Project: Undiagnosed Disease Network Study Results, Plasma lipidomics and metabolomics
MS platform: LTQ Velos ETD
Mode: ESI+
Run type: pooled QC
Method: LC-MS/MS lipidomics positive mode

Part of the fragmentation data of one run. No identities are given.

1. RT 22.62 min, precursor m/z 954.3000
M/Z	relative abundance
237.0380	0.103
238.0433	0.033
239.0895	0.022
683.2564	0.035
904.3986	0.147
905.2557	1.000

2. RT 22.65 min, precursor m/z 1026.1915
M/Z	relative abundance
832.0337	0.024
905.1842	0.050
906.0380	0.209
994.0032	1.000
994.6537	0.035
1009.9934	0.180

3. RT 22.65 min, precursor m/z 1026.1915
M/Z	relative abundance
126.8680	0.030
147.0652	0.116
149.0449	0.733
167.0556	0.139
207.0323	0.047
221.0844	0.456
225.0430	0.176
239.0950	0.221
281.0504	0.148
285.0098	0.064
299.0603	0.141
326.9638	0.046
341.0186	0.097
344.9760	0.095
355.0708	0.047
359.0284	0.128
400.9845	0.264
415.0345	0.047
418.9965	0.089
460.9513	0.291
475.0025	0.095
534.9709	0.331
594.9380	0.527
608.9876	0.158
617.5638	0.029
652.9552	0.031
654.9039	0.360
668.9579	0.179
671.9491	0.029
712.8617	0.029
728.9229	1.000
742.9729	0.246
816.9891	0.063
849.8557	0.029
887.3137	0.028
980.9660	0.028

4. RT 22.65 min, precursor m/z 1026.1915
M/Z	relative abundance
831.0826	0.023
905.1527	0.272
919.1745	0.023
991.8826	0.022
993.1548	1.000
1009.1857	0.172

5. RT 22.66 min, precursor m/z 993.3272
M/Z	relative abundance
623.1247	0.048
742.9879	0.029
757.1143	0.025
817.0773	0.125
831.0394	0.281
905.1060	1.000

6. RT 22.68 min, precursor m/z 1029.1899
M/Z	relative abundance
834.0988	0.025
906.1919	0.028
907.1985	0.053
908.0784	0.270
995.2702	0.132
996.1349	1.000
1012.1106	0.202

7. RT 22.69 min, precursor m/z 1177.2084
M/Z	relative abundance
281.0362	0.022
610.0590	0.021
819.3106	0.027
865.0886	0.041
878.9314	0.036
879.6707	0.021
905.7153	0.022
907.1730	0.035
951.7131	0.039
952.9926	0.124
966.1110	0.024
966.9879	0.101
1040.1997	0.058
1041.0957	0.443
1055.0654	0.302
1071.0133	0.066
1128.1398	0.080
1129.1615	0.587
1143.0958	1.000
1145.2483	0.110
1161.0779	0.537
1161.8689	0.023

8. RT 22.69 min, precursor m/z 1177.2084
M/Z	relative abundance
951.0090	0.023
952.0248	0.106
965.4930	0.077
966.1938	0.050
1039.3136	0.115
1040.1465	0.293
1054.1174	0.147
1070.2169	0.023
1128.0416	0.704
1128.9320	0.025
1142.1940	1.000
1144.1447	0.117
1159.5903	0.069
1160.2268	0.363

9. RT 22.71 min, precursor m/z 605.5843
M/Z	relative abundance
299.2372	0.698
300.2985	0.028
345.3708	0.026
346.3356	0.650
569.6065	0.042
570.5850	0.801
587.9468	0.088
588.5837	1.000

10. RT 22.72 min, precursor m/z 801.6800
M/Z	relative abundance
184.1134	1.000
185.0999	0.229
186.0850	0.088
782.8000	0.049
783.7989	0.154

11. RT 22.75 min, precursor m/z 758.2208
M/Z	relative abundance
147.0656	0.116
149.0449	0.736
167.0556	0.139
184.0734	0.080
207.0322	0.066
221.0845	0.539
223.0640	0.045
225.0430	0.368
239.0951	0.216
266.9991	0.052
281.0511	1.000
285.0096	0.158
295.1030	0.036
299.0617	0.981
324.9879	0.021
326.9657	0.101
341.0181	0.748
344.9764	0.219
355.0701	0.535
359.0284	0.757
400.9847	0.061
415.0366	0.669
418.9952	0.021
429.0891	0.213
460.9517	0.031
475.0040	0.082
503.1073	0.044

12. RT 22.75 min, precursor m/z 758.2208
M/Z	relative abundance
221.0948	0.044
265.0819	0.027
281.0509	0.781
298.9929	0.278
341.0035	0.145
355.0731	0.154
358.9690	0.046
415.0146	0.095
429.0495	0.565
503.0596	1.000
741.2378	0.030

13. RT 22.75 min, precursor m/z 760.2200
M/Z	relative abundance
147.0656	0.147
149.0448	1.000
150.0437	0.096
151.0415	0.135
167.0555	0.163
184.0732	0.466
221.0845	0.521
222.0843	0.150
223.0799	0.127
225.0429	0.407
226.0433	0.095
227.0395	0.101
239.0950	0.243
281.0509	0.925
282.0515	0.328
283.0479	0.426
285.0092	0.136
299.0616	0.809
300.0621	0.321
301.0589	0.431
341.0177	0.492
342.0182	0.268
343.0159	0.368
344.9757	0.154
345.9760	0.088
346.9735	0.119
355.0698	0.374
356.0710	0.203
357.0679	0.289
359.0282	0.465
360.0288	0.275
361.0262	0.415
415.0363	0.366
416.0363	0.243
417.0346	0.498
431.0869	0.127

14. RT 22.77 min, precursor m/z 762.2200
M/Z	relative abundance
149.0449	0.961
151.0415	0.361
184.0732	1.000
221.0847	0.407
222.0852	0.171
223.0811	0.301
225.0427	0.294
227.0396	0.192
239.0953	0.164
281.0511	0.524
282.0517	0.384
283.0484	0.708
284.0485	0.183
299.0619	0.453
300.0623	0.329
301.0593	0.716
302.0606	0.191
341.0172	0.228
342.0181	0.213
343.0159	0.527
344.0154	0.185
345.0134	0.150
355.0698	0.205
356.0732	0.153
357.0680	0.383
359.0314	0.237
360.0282	0.236
361.0265	0.589
362.0269	0.206
363.0245	0.209
416.0370	0.170
417.0338	0.454
418.0329	0.273
419.0316	0.296
431.0871	0.145
638.5872	0.267

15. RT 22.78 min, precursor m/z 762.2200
M/Z	relative abundance
184.1275	0.177
223.0115	0.061
266.9752	0.061
281.0078	0.634
281.9849	0.516
282.9820	0.893
283.9944	0.251
285.0298	0.184
299.0323	0.195
299.9735	0.134
301.1163	0.233
302.1465	0.095
303.0948	0.100
341.0472	0.090
342.0504	0.057
343.0195	0.167
344.8822	0.054
356.1694	0.114
357.0130	0.171
358.0985	0.093
359.0473	0.067
360.9889	0.065
416.9929	0.108
419.0889	0.078
429.0458	0.209
430.0488	0.192
431.0483	0.599
432.0394	0.310
433.1087	0.420
503.1469	0.151
504.1991	0.215
505.0833	0.975
506.0715	0.760
507.0579	1.000
638.5728	0.479
745.2682	0.076

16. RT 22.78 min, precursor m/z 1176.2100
M/Z	relative abundance
535.0286	0.026
683.0005	0.021
819.0585	0.029
862.8854	0.030
877.0859	0.059
905.1367	0.040
951.1129	0.097
965.1852	0.171
1039.0938	0.686
1053.2021	0.165
1069.2056	0.086
1127.1903	0.447
1139.8203	0.021
1141.1504	1.000
1143.2919	0.111
1159.2841	0.212

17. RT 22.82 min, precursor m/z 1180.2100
M/Z	relative abundance
732.2703	0.031
746.1251	0.034
759.5887	0.025
763.5675	0.031
793.4108	0.174
806.3395	0.061
820.9389	0.028
866.0922	0.034
880.9758	0.053
895.1370	0.072
955.1531	0.045
967.1249	0.048
969.1346	0.211
1041.2178	0.066
1042.1207	0.182
1043.0255	0.567
1057.2352	0.021
1073.2634	0.162
1101.3997	0.029
1120.6875	0.026
1131.1807	0.370
1134.4413	0.023
1145.2290	1.000
1145.8810	0.032
1147.0878	0.086
1163.4777	0.127

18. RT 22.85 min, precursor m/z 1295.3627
M/Z	relative abundance
281.1093	0.028
285.0757	0.052
325.1791	0.059
325.9365	0.029
326.9417	0.082
341.1403	0.068
355.2699	0.268
356.3288	0.026
357.2459	0.032
359.1461	0.079
415.2772	0.020
429.1990	0.136
431.2255	0.060
446.6940	0.044
503.1050	0.047
505.1701	0.052
521.3397	0.033
556.5561	0.024
579.2029	0.061
667.0782	0.064
1245.4810	0.021
1259.9564	0.139
1261.2461	1.000

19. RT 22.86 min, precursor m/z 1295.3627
M/Z	relative abundance
281.9764	0.024
284.9157	0.067
327.8766	0.025
330.9090	0.035
341.0213	0.101
344.8241	0.073
355.0450	0.265
356.1389	0.104
371.9098	0.040
414.8211	0.030
429.0988	0.200
430.1808	0.070
446.1384	0.027
490.1620	0.022
503.1438	0.115
504.0904	0.230
520.1776	0.041
577.1746	0.020
798.8045	0.065
822.7632	0.066
963.2369	0.029
1021.3942	0.107
1126.9956	0.025
1244.2494	0.027
1258.8412	0.137
1260.2755	1.000

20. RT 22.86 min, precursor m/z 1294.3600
M/Z	relative abundance
264.9903	0.027
281.0734	0.109
297.1420	0.052
340.9610	0.096
355.0120	0.555
355.7460	0.025
358.9273	0.039
371.0222	0.034
429.0320	0.592
445.1147	0.172
503.0994	0.352
519.3152	0.043
570.5884	0.040
725.0804	0.036
798.9986	0.028
888.9701	0.026
1021.2507	0.101
1189.2241	0.032
1190.0807	0.046
1204.1675	0.025
1243.0552	0.023
1257.5878	0.144
1258.5167	0.358
1259.2589	1.000
1278.2611	0.034

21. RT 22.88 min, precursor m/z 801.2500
M/Z	relative abundance
183.9818	1.000
184.9992	0.139
782.5957	0.178

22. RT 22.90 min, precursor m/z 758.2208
M/Z	relative abundance
147.0655	0.108
149.0448	0.779
167.0553	0.137
184.0732	0.235
207.0318	0.062
209.0112	0.024
221.0844	0.567
223.0643	0.046
225.0430	0.379
239.0948	0.193
266.9981	0.056
281.0508	1.000
285.0090	0.160
295.1040	0.037
299.0613	0.960
326.9650	0.113
341.0177	0.703
344.9762	0.209
355.0698	0.513
359.0283	0.727
400.9843	0.072
415.0364	0.677
429.0891	0.228
475.0021	0.077
503.1086	0.037

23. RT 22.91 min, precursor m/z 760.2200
M/Z	relative abundance
149.0448	0.498
150.0433	0.045
151.0415	0.066
167.0553	0.083
184.0733	1.000
221.0844	0.327
222.0867	0.055
223.0802	0.076
225.0427	0.177
226.0418	0.055
227.0391	0.049
239.0956	0.128
281.0504	0.470
282.0520	0.179
283.0476	0.192
285.0091	0.076
299.0613	0.428
300.0618	0.163
301.0589	0.225
341.0179	0.228
342.0179	0.112
343.0148	0.180
344.9791	0.084
353.9128	0.044
355.0692	0.143
356.0676	0.100
357.0688	0.116
359.0278	0.225
360.0286	0.123
361.0252	0.242
374.6829	0.044
415.0337	0.205
416.0361	0.103
417.0342	0.254
431.0934	0.046
741.5912	0.044

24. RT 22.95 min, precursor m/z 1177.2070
M/Z	relative abundance
461.9874	0.041
601.2089	0.053
669.7602	0.072
699.1022	0.024
806.9750	0.034
814.7596	0.117
819.1177	0.029
836.7164	0.030
878.9857	0.030
952.0843	0.021
953.1061	0.310
966.1359	0.049
967.2248	0.134
981.3145	0.059
986.2277	0.033
1038.9921	0.088
1040.1768	0.185
1041.1790	0.660
1053.3911	0.053
1055.0569	0.517
1057.0720	0.081
1070.2880	0.150
1071.4008	0.317
1114.7858	0.025
1127.9976	0.028
1129.1451	0.964
1129.8198	0.040
1142.4701	0.141
1143.2218	0.811
1145.2764	0.420
1161.3048	1.000
1162.4698	0.254

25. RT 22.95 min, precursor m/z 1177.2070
M/Z	relative abundance
341.1743	0.086
356.1542	0.075
429.1649	0.022
608.9324	0.034
610.1293	0.044
622.4576	0.024
711.3969	0.070
818.0168	0.076
832.1437	0.025
862.8257	0.031
864.1459	0.087
891.3431	0.056
905.2551	0.040
919.6232	0.059
951.0884	0.033
952.0562	0.072
966.1371	0.264
1039.2803	0.474
1040.1055	0.233
1041.4999	0.076
1054.0873	0.390
1055.0892	0.025
1070.2147	0.341
1072.2502	0.022
1117.6833	0.031
1128.1100	0.740
1139.9150	0.045
1141.4143	0.246
1142.1608	0.729
1144.2227	0.381
1144.9657	0.046
1159.3450	0.020
1160.1499	1.000
1160.9677	0.049

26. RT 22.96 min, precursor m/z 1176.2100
M/Z	relative abundance
364.2769	0.037
460.9476	0.062
609.0537	0.058
743.2217	0.102
757.1497	0.045
817.1471	0.061
824.8668	0.028
877.0568	0.029
953.3080	0.040
965.0821	0.335
1038.1899	0.072
1039.0393	0.529
1053.0441	0.392
1053.7179	0.066
1069.1921	0.153
1088.0359	0.047
1120.8911	0.024
1126.1318	0.057
1127.1837	0.788
1141.2982	0.371
1142.4955	0.088
1143.2435	0.194
1157.4987	0.103
1159.1532	1.000

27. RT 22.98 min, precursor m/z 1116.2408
M/Z	relative abundance
262.1970	0.231
281.2676	0.026
368.3435	0.030
429.1176	0.043
611.6170	0.034
612.6637	0.374
613.7525	0.103
614.7409	0.116
615.6826	0.032
623.1737	0.037
630.7581	0.637
631.7123	0.276
780.6111	0.032
792.7104	0.192
793.7164	0.064
846.0588	0.028
866.8922	0.026
891.0257	0.038
892.1627	0.042
905.5516	0.096
906.2271	0.175
937.7747	0.025
941.2749	0.033
954.8408	0.368
955.8935	0.106
979.1873	0.037
980.1359	0.196
994.0518	1.000
1009.5176	0.128
1010.1490	0.563
1032.6759	0.039
1068.1670	0.414
1082.2441	0.250
1084.2655	0.197
1100.0229	0.452
1100.6914	0.043

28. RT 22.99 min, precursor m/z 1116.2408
M/Z	relative abundance
113.0299	0.055
116.0405	0.061
127.9613	0.056
133.8818	0.064
149.0448	0.141
163.1158	0.059
262.2527	1.000
264.2679	0.305
280.2629	0.142
299.2177	0.052
345.2343	0.060
454.3540	0.074
493.2500	0.065
506.6068	0.057
572.7172	0.061
614.6165	0.091
630.6168	0.071
632.7833	0.071
714.0458	0.070
728.9258	0.114

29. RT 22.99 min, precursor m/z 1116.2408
M/Z	relative abundance
262.2189	0.114
264.2847	0.074
327.0990	0.023
368.3604	0.022
600.6672	0.027
608.8229	0.023
612.5381	0.529
614.6262	0.138
630.6573	0.540
757.0303	0.025
792.6921	0.212
817.0766	0.039
891.1568	0.081
905.0270	0.302
939.9029	0.028
954.6522	0.247
978.9921	0.302
992.0856	0.030
993.0850	1.000
1009.0351	0.721
1009.6928	0.031
1028.0054	0.048
1056.6605	0.046
1067.0806	0.460
1081.2432	0.191
1083.1943	0.194
1097.2721	0.024
1098.9121	0.382

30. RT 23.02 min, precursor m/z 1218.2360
M/Z	relative abundance
546.5159	0.299
588.8574	0.054
594.7906	0.075
616.5257	0.142
670.8930	0.370
812.2147	0.138
818.6711	1.000
819.5075	0.972
820.2413	0.381
821.5311	0.163
843.7226	0.500
870.6753	0.069
910.9582	0.167
991.7292	0.207
1070.3918	0.282
1130.8594	0.536
1161.2507	0.138
1177.2192	0.269
1190.0077	0.583
1202.2516	0.199
